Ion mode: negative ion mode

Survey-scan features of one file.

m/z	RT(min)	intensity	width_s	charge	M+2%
270.856	18.86	2.3e1	11	-	-
314.776	18.86	2.1e1	9	-	-
148.894	18.86	1.9e1	23	-	-
445.657	18.86	1.8e1	5	-	-
363.711	18.88	3.4e1	8	-	-
187.883	18.88	1.9e1	12	-	-
192.885	18.88	1.7e1	14	-	-
359.705	18.89	3.0e1	8	-	-
404.699	18.89	2.3e1	8	-	-
526.643	18.89	1.9e1	8	-	-
375.701	18.89	1.8e1	6	-	-
188.878	18.89	1.4e1	14	-	-
360.714	18.91	3.1e1	12	-	-
143.893	18.91	2.2e1	20	-	-
592.541	18.91	1.4e1	6	-	-
240.854	18.93	3.6e1	8	-	-
271.783	18.93	1.1e1	7	-	-
462.659	18.94	1.8e1	14	-	-
392.828	18.96	2.2e1	7	-	-
392.809	18.98	3.6e1	17	-	-
405.703	18.98	1.6e1	13	-	-
375.690	18.98	1.4e1	8	-	-
369.694	18.98	1.2e1	10	-	-
393.814	18.99	2.1e1	9	-	-
238.857	18.99	1.8e1	7	-	-
553.584	18.99	1.8e1	10	-	-
438.654	18.99	1.7e1	9	-	-
558.603	18.99	1.6e1	13	-	-
270.853	18.99	1.6e1	10	-	-
219.824	18.99	1.5e1	8	-	-
299.779	19.01	3.6e1	7	-	-
240.858	19.01	3.0e1	10	-	-
449.666	19.01	2.5e1	8	-	-
242.855	19.01	2.2e1	15	-	-
505.601	19.01	2.1e1	17	-	-
218.823	19.01	2.0e1	8	-	-
216.823	19.01	1.8e1	7	-	-
217.817	19.01	1.7e1	4	-	-
296.787	19.03	2.6e1	11	-	-
259.816	19.03	1.8e1	7	-	-
361.711	19.05	3.1e1	9	-	-
244.849	19.05	3.0e1	7	-	-
220.823	19.05	2.2e1	9	-	-
163.886	19.05	1.7e1	5	-	-
557.633	19.05	1.6e1	8	-	-
403.699	19.05	1.6e1	21	-	-
511.607	19.06	2.1e1	16	-	-
510.582	19.06	1.7e1	9	-	-
187.883	19.06	1.3e1	15	-	-
530.676	19.08	2.6e1	9	-	-
509.593	19.08	2.0e1	4	-	-
403.691	19.08	1.5e1	10	-	-
390.812	19.10	2.9e1	6	-	-
146.893	19.10	2.8e1	18	-	-
683.493	19.10	1.6e1	10	-	-
533.698	19.10	1.4e1	9	-	-
190.885	19.11	2.6e1	8	-	-
598.557	19.11	1.7e1	9	-	-
429.784	19.11	1.6e1	11	-	-
587.535	19.11	1.2e1	8	-	-
247.928	19.13	2.4e1	7	-	-
612.632	19.13	2.2e1	7	-	-
448.670	19.13	2.1e1	10	-	-
274.790	19.13	1.7e1	13	-	-
507.591	19.13	1.7e1	7	-	-
358.713	19.15	2.3e1	11	-	-
444.664	19.15	2.0e1	6	-	-
634.544	19.15	1.9e1	13	-	-
400.701	19.15	1.7e1	23	-	-
550.571	19.15	1.0e1	6	-	-
504.610	19.16	2.0e1	6	-	-
404.703	19.16	1.9e1	6	-	-
247.932	19.18	2.7e1	15	-	-
309.771	19.18	2.5e1	18	-	-
434.679	19.18	1.8e1	7	-	-
340.850	19.18	1.8e1	9	-	-
647.590	19.18	1.5e1	12	-	-
296.786	19.20	2.5e1	7	-	-
452.660	19.20	2.2e1	7	-	-
297.795	19.20	2.1e1	7	-	-
163.883	19.20	1.9e1	9	-	-
202.891	19.22	2.4e1	13	-	-
410.689	19.22	1.5e1	11	-	-
359.706	19.23	3.4e1	8	-	-
272.786	19.23	1.9e1	9	-	-
145.891	19.23	1.8e1	8	-	-
401.696	19.23	1.7e1	6	-	-
598.565	19.23	1.6e1	12	-	-
214.824	19.23	1.6e1	19	-	-
449.738	19.23	1.4e1	8	-	-
276.783	19.23	1.3e1	9	-	-
448.663	19.25	2.4e1	4	-	-
166.885	19.25	2.0e1	11	-	-
514.608	19.25	1.3e1	6	-	-
450.666	19.27	3.2e1	17	-	-
445.660	19.27	2.3e1	5	-	-
358.718	19.28	2.5e1	4	-	-
364.719	19.30	4.1e1	7	-	-
366.716	19.30	3.9e1	9	-	-
274.787	19.30	1.6e1	7	-	-
431.655	19.30	1.5e1	9	-	-
363.706	19.32	3.5e1	15	-	-
148.896	19.32	2.1e1	17	-	-
396.826	19.32	1.9e1	9	-	-
429.790	19.32	1.9e1	11	-	-
187.881	19.32	1.6e1	6	-	-
394.826	19.33	2.2e1	6	-	-
399.696	19.33	1.6e1	8	-	-
538.710	19.33	1.4e1	10	-	-
246.853	19.35	2.4e1	11	-	-
401.794	19.35	1.4e1	8	-	-
416.749	19.35	1.2e1	9	-	-
101.964	19.35	9.1e0	4	-	-
218.823	19.39	2.5e1	11	-	-
